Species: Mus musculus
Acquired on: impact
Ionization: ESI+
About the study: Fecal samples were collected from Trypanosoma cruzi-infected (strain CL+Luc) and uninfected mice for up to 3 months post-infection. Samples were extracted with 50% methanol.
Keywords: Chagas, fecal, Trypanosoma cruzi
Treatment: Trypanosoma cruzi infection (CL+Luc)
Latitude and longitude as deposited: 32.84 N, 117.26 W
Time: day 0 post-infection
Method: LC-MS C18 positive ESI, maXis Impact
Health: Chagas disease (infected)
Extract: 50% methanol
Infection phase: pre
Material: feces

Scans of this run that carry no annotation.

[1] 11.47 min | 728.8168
(117.098 4);(554.374 3);(706.154 99);(706.488 100);(706.822 79);(707.157 38);(707.491 17);(707.832 6);(711.228 4);(711.481 3);(724.822 5);(725.156 36);(725.246 4);(725.495 51);(725.742 4);(725.832 49);(726.165 25);(726.502 16);(726.833 7)

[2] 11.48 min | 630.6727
(90.984 7);(133.090 5);(158.969 10);(175.136 4);(226.955 16);(389.255 3);(402.257 4);(409.271 3);(431.286 5);(433.280 4);(438.293 3);(467.306 4);(496.329 5);(525.354 5);(525.859 4);(541.354 3);(570.367 3);(576.382 3);(583.387 5);(595.370 5);(611.410 3);(612.404 3);(627.427 5);(628.899 3);(630.673 100)

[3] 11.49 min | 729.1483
(157.128 3);(175.137 3);(706.152 91);(706.485 100);(706.820 66);(707.155 37);(707.490 16);(707.823 3);(710.966 4);(711.226 3);(711.474 4);(713.492 4);(713.986 3);(725.156 4);(725.494 50);(725.828 62);(726.165 45);(726.501 24);(726.831 10);(727.180 6);(727.474 13)

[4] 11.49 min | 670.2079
(87.051 10);(117.097 8);(158.971 7);(175.141 5);(226.957 6);(402.260 4);(409.270 8);(417.266 5);(438.286 4);(446.290 5);(447.299 6);(467.317 5);(489.320 5);(496.328 5);(554.373 5);(562.367 5);(583.389 5);(649.927 4);(652.691 6);(666.458 21);(666.708 61);(666.774 4);(666.867 6);(666.953 56);(667.104 6);(667.201 65);(667.447 65);(667.697 32);(667.947 12);(668.190 4);(668.454 6);(670.207 100)

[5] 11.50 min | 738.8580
(87.051 22);(117.097 57);(175.140 36);(186.128 23);(373.243 35);(375.237 25);(380.250 29);(389.254 40);(402.264 37);(409.270 37);(429.288 22);(431.280 29);(433.281 38);(438.294 33);(447.296 44);(460.302 35);(467.309 34);(489.329 28);(491.322 30);(496.331 31);(505.336 45);(518.343 22);(525.350 30);(554.372 23);(563.377 37);(621.422 42);(679.458 36);(720.833 32);(721.163 41);(723.485 34);(735.504 100);(735.836 93);(736.174 67);(736.500 75);(736.740 31);(736.991 34)

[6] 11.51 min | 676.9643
(87.050 28);(117.097 34);(233.179 32);(380.245 27);(381.240 29);(391.235 31);(409.273 35);(410.259 28);(438.292 38);(439.278 34);(447.297 31);(467.310 33);(468.299 37);(475.306 28);(496.331 44);(496.840 27);(497.338 27);(548.363 27);(554.381 28);(563.370 27);(583.380 28);(584.385 41);(613.404 27);(642.435 33);(674.444 58);(674.702 83);(674.951 58);(675.203 45);(675.452 70);(676.958 100)

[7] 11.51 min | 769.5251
(117.096 5);(157.126 4);(175.138 5);(186.132 3);(226.955 8);(233.181 4);(313.201 3);(380.249 3);(388.247 4);(389.252 3);(405.245 4);(409.268 5);(417.267 6);(438.294 6);(438.794 3);(446.288 6);(447.296 6);(453.299 3);(467.310 5);(475.307 5);(496.332 5);(504.330 6);(505.339 4);(525.355 5);(533.349 4);(554.371 3);(554.875 4);(562.367 3);(563.377 5);(579.369 3);(621.415 5);(679.458 5);(695.457 4);(737.501 6);(753.496 4);(769.526 100)

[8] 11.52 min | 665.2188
(117.098 26);(158.972 25);(186.128 28);(226.957 55);(380.245 31);(388.246 24);(409.269 55);(409.772 24);(417.266 29);(438.293 66);(447.291 35);(467.311 44);(496.329 57);(496.829 34);(504.334 26);(505.334 31);(525.353 44);(526.353 35);(554.376 36);(554.878 27);(563.371 28);(583.395 55);(583.893 24);(612.413 34);(621.419 37);(641.441 28);(663.449 74);(663.695 100)

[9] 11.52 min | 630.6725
(158.967 12);(177.119 4);(226.955 21);(351.228 4);(373.242 3);(389.253 5);(409.268 6);(409.771 3);(424.271 3);(433.281 3);(438.282 4);(439.276 3);(460.299 3);(461.294 6);(467.317 3);(489.323 8);(505.325 3);(519.335 4);(525.355 6);(525.861 4);(554.366 3);(563.386 3);(570.358 3);(583.401 4);(621.419 5);(627.416 3);(628.438 4);(628.764 4);(630.672 100)

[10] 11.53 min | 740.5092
(117.097 5);(157.128 3);(175.139 3);(373.243 3);(380.250 4);(380.749 2);(389.255 4);(402.262 4);(409.268 4);(409.770 2);(431.282 5);(433.274 3);(438.290 6);(447.293 5);(460.305 5);(460.807 4);(467.312 4);(467.814 4);(489.325 5);(489.827 3);(491.323 3);(496.331 5);(505.334 3);(518.351 5);(525.353 4);(525.854 2);(563.378 3);(607.403 4);(621.418 4);(665.444 3);(679.462 3);(720.828 3);(721.167 3);(737.500 5);(738.506 3);(740.510 100)

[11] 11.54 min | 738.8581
(117.097 100);(175.138 74);(186.129 62);(233.177 57);(380.254 66);(389.256 54);(402.262 77);(409.271 100);(431.282 74);(433.278 81);(438.292 80);(447.295 80);(460.303 82);(460.807 49);(467.312 76);(467.813 62);(489.329 69);(491.320 74);(496.333 75);(505.336 78);(518.346 60);(518.846 52);(547.367 67);(563.378 63);(621.416 57);(665.443 68);(679.463 92);(723.490 57);(735.458 61);(735.504 62);(735.837 58);(736.174 49);(736.494 94);(736.745 88);(736.992 84);(737.243 68)

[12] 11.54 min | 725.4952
(87.051 7);(117.097 7);(175.138 7);(186.129 4);(233.179 4);(313.202 5);(380.247 8);(389.255 8);(409.270 10);(438.289 12);(438.794 6);(447.294 11);(467.311 11);(467.819 4);(496.330 7);(496.835 5);(505.336 7);(525.352 7);(525.862 5);(554.374 5);(554.879 5);(563.379 7);(583.397 5);(621.415 8);(679.458 9);(706.154 25);(706.485 32);(706.818 17);(707.155 9);(721.833 11);(722.161 6);(722.234 5);(722.482 6);(725.497 100)

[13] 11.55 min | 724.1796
(87.052 13);(117.096 13);(175.138 13);(313.202 8);(380.249 13);(389.254 12);(409.271 17);(409.772 7);(438.292 23);(438.792 11);(447.293 17);(467.312 19);(467.812 8);(496.334 12);(496.833 9);(505.336 15);(525.356 12);(525.855 9);(554.372 10);(563.378 14);(621.419 12);(679.457 13);(706.152 35);(706.485 34);(706.816 19);(720.827 68);(721.161 100);(721.495 61);(721.831 38);(721.972 7);(722.168 14);(722.227 11);(722.492 9)

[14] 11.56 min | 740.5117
(117.097 5);(175.138 4);(313.206 3);(373.242 3);(375.239 3);(380.249 3);(389.254 3);(402.265 5);(409.272 5);(431.283 6);(433.280 3);(438.290 4);(438.792 3);(447.296 3);(460.306 5);(460.805 2);(467.310 5);(467.809 3);(489.326 5);(489.829 2);(491.323 4);(496.333 5);(496.836 3);(505.336 4);(518.346 4);(525.353 4);(547.365 3);(549.362 3);(563.380 3);(621.423 3);(665.445 3);(679.461 4);(723.491 3);(736.991 3);(737.501 7);(740.511 100)

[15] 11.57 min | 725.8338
(87.051 3);(117.097 7);(157.111 3);(157.126 3);(175.138 5);(186.129 5);(313.203 4);(351.232 4);(371.243 3);(380.251 5);(389.253 6);(409.272 9);(409.771 4);(429.288 3);(438.292 9);(438.792 4);(447.295 8);(467.313 9);(467.811 3);(496.332 8);(496.836 3);(505.337 6);(525.354 5);(525.854 3);(554.373 6);(563.379 6);(583.400 4);(621.416 5);(679.462 6);(680.461 3);(706.152 14);(706.487 17);(706.823 10);(725.833 100)

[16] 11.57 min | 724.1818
(87.051 18);(117.097 22);(157.109 13);(157.128 15);(175.137 21);(233.177 16);(371.242 12);(380.249 20);(389.255 26);(409.269 27);(438.290 39);(438.793 12);(447.296 24);(448.298 12);(467.314 34);(467.816 20);(496.333 30);(496.834 15);(505.337 25);(525.352 19);(525.856 12);(554.373 18);(563.377 19);(583.395 14);(621.420 28);(679.462 35);(706.152 32);(706.485 32);(706.822 18);(720.828 56);(721.163 100);(721.496 59);(721.835 30);(722.163 15)

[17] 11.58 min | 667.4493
(117.098 9);(175.139 10);(226.955 14);(380.248 12);(389.261 7);(409.269 19);(409.770 7);(438.288 12);(447.293 11);(467.310 16);(475.311 9);(496.333 14);(496.838 9);(505.338 7);(525.352 14);(525.855 11);(526.352 11);(533.351 11);(554.377 17);(554.874 10);(555.371 8);(583.400 12);(583.897 7);(612.412 9);(612.918 8);(621.419 10);(641.441 12);(667.447 100)

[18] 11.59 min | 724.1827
(87.051 25);(117.098 41);(157.111 23);(157.127 22);(175.139 38);(186.129 23);(233.179 23);(351.229 20);(380.250 26);(389.254 52);(409.270 53);(409.770 21);(438.293 55);(438.793 35);(447.295 56);(467.313 52);(467.815 32);(496.332 44);(496.835 25);(505.335 53);(525.356 49);(525.858 21);(554.373 21);(554.875 20);(563.377 49);(583.395 19);(621.421 44);(679.460 49);(680.462 21);(706.149 43);(706.488 41);(706.821 24);(720.827 59);(721.165 100);(721.495 61);(721.831 28)

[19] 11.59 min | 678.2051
(117.097 10);(133.090 7);(380.251 6);(381.240 5);(389.249 5);(402.260 5);(409.258 5);(438.295 8);(447.290 5);(467.312 7);(468.305 8);(475.303 6);(496.329 8);(518.344 5);(525.355 7);(525.853 5);(526.344 6);(547.367 6);(554.378 6);(554.876 4);(583.395 5);(583.904 5);(584.386 5);(612.402 4);(613.408 5);(621.412 6);(623.396 4);(675.459 7);(675.951 8);(678.204 100)

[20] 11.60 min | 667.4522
(117.097 8);(158.970 8);(226.956 12);(351.227 7);(371.240 8);(380.246 8);(389.254 9);(409.272 11);(417.270 9);(438.289 13);(438.792 11);(447.293 12);(467.316 21);(467.816 8);(475.308 7);(489.323 7);(496.329 18);(496.833 9);(525.354 16);(525.856 8);(554.372 18);(554.879 10);(583.394 14);(584.399 7);(612.415 14);(612.920 8);(667.450 100)

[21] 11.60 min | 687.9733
(115.083 43);(117.098 61);(175.139 49);(177.120 30);(226.953 34);(255.164 30);(438.285 30);(438.796 41);(447.301 35);(460.304 44);(467.310 62);(496.325 50);(496.838 39);(505.337 32);(554.373 41);(563.378 30);(577.381 36);(621.426 39);(667.451 65);(667.700 45);(667.954 32);(670.460 34);(679.460 36);(684.470 62);(684.714 66);(684.971 75);(685.209 32);(685.476 47);(685.824 30);(686.129 83);(686.452 100)

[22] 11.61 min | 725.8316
(117.096 5);(157.126 2);(175.138 3);(186.129 3);(313.200 3);(331.212 2);(342.222 2);(351.228 2);(371.245 3);(380.249 6);(380.750 3);(389.253 5);(409.268 7);(409.772 3);(438.289 10);(438.792 4);(447.293 8);(467.310 8);(467.810 4);(496.331 6);(496.834 5);(505.333 5);(525.351 6);(525.856 4);(554.372 4);(554.872 2);(563.377 5);(564.377 2);(583.393 3);(621.417 6);(679.460 7);(680.464 2);(706.148 4);(706.479 3);(706.819 2);(725.832 100)

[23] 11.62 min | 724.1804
(99.087 29);(117.097 56);(157.128 27);(175.137 44);(186.129 40);(233.179 34);(313.203 33);(351.228 31);(371.240 29);(380.245 50);(389.252 60);(409.268 85);(409.774 39);(438.291 100);(438.791 51);(447.295 81);(467.310 81);(467.813 51);(496.333 77);(496.832 41);(505.335 79);(506.340 25);(525.350 61);(525.853 33);(554.373 47);(554.879 30);(563.376 76);(583.393 26);(621.420 67);(679.462 67);(680.464 31);(706.153 35);(706.486 33);(720.828 46);(721.163 56);(721.492 48)

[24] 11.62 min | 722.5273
(87.051 25);(117.096 52);(157.109 26);(157.127 26);(175.137 55);(186.129 32);(233.177 28);(313.201 32);(342.222 22);(351.227 36);(371.243 27);(380.247 47);(380.752 21);(389.253 71);(409.269 95);(409.769 35);(438.290 100);(438.790 51);(447.293 83);(467.309 92);(467.810 37);(496.331 97);(496.832 45);(505.335 73);(525.353 69);(525.852 30);(554.372 46);(554.873 28);(563.377 62);(583.395 39);(583.893 23);(612.413 27);(621.419 60);(679.460 72);(680.461 31);(720.826 46)

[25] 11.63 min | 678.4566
(117.098 6);(375.231 6);(389.247 6);(409.271 12);(409.767 6);(438.286 7);(438.795 10);(447.293 10);(467.310 8);(467.809 7);(475.315 6);(496.332 7);(505.332 8);(518.344 6);(525.352 12);(525.847 5);(547.356 6);(554.369 10);(583.392 6);(583.885 5);(641.442 7);(641.936 7);(642.427 6);(659.196 10);(675.446 13);(675.949 5);(678.453 100)

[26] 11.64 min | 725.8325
(117.097 4);(157.109 2);(157.126 2);(175.137 3);(186.129 3);(233.178 2);(313.200 3);(331.211 2);(351.228 2);(371.242 2);(380.247 5);(380.749 2);(389.251 6);(409.268 8);(409.769 3);(438.288 8);(438.791 4);(447.294 7);(467.311 9);(467.812 4);(496.331 7);(496.834 4);(505.335 5);(525.353 6);(525.852 3);(554.372 4);(554.875 2);(563.375 5);(583.392 3);(583.893 2);(621.417 5);(622.421 2);(679.459 6);(680.462 3);(706.488 3);(725.832 100)

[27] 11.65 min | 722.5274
(87.051 19);(117.096 50);(157.109 19);(157.127 23);(175.137 37);(186.129 29);(233.178 31);(313.200 26);(342.223 24);(351.226 22);(371.242 25);(380.248 53);(380.749 25);(389.252 67);(409.270 81);(409.770 30);(429.286 21);(438.290 86);(438.790 32);(447.294 72);(467.310 100);(467.812 34);(496.332 67);(496.833 35);(505.334 55);(525.352 57);(525.855 28);(554.374 42);(554.876 28);(563.375 42);(583.393 23);(612.413 20);(621.418 60);(679.458 74);(680.463 23);(720.829 19)

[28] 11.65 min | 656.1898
(117.097 6);(226.955 5);(380.248 5);(389.242 4);(395.251 5);(419.265 3);(424.278 4);(424.769 3);(431.289 4);(438.291 4);(446.286 3);(447.296 5);(453.297 5);(468.302 5);(475.305 4);(482.314 4);(487.326 4);(490.322 3);(496.331 6);(497.331 5);(505.326 5);(511.341 4);(525.353 8);(525.845 4);(526.340 4);(540.358 4);(562.866 4);(598.406 3);(598.903 4);(620.413 4);(654.428 4);(656.190 100)

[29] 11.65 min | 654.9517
(133.093 45);(175.137 47);(186.129 53);(226.956 53);(389.250 50);(409.271 68);(417.263 45);(447.300 45);(453.299 66);(453.795 51);(460.309 62);(468.306 44);(482.319 68);(496.834 49);(504.319 52);(505.329 43);(511.333 46);(511.842 55);(525.351 53);(540.352 57);(541.344 43);(554.366 51);(555.369 43);(591.382 45);(621.414 52);(651.442 49);(651.765 66);(651.955 44);(652.439 96);(652.680 100);(652.937 61);(653.435 47)

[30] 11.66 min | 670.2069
(226.954 5);(656.187 5);(656.443 4);(666.459 17);(666.707 30);(666.948 66);(667.107 3);(667.196 100);(667.341 3);(667.447 74);(667.696 39);(667.947 19);(668.195 9);(668.449 4);(670.204 36)
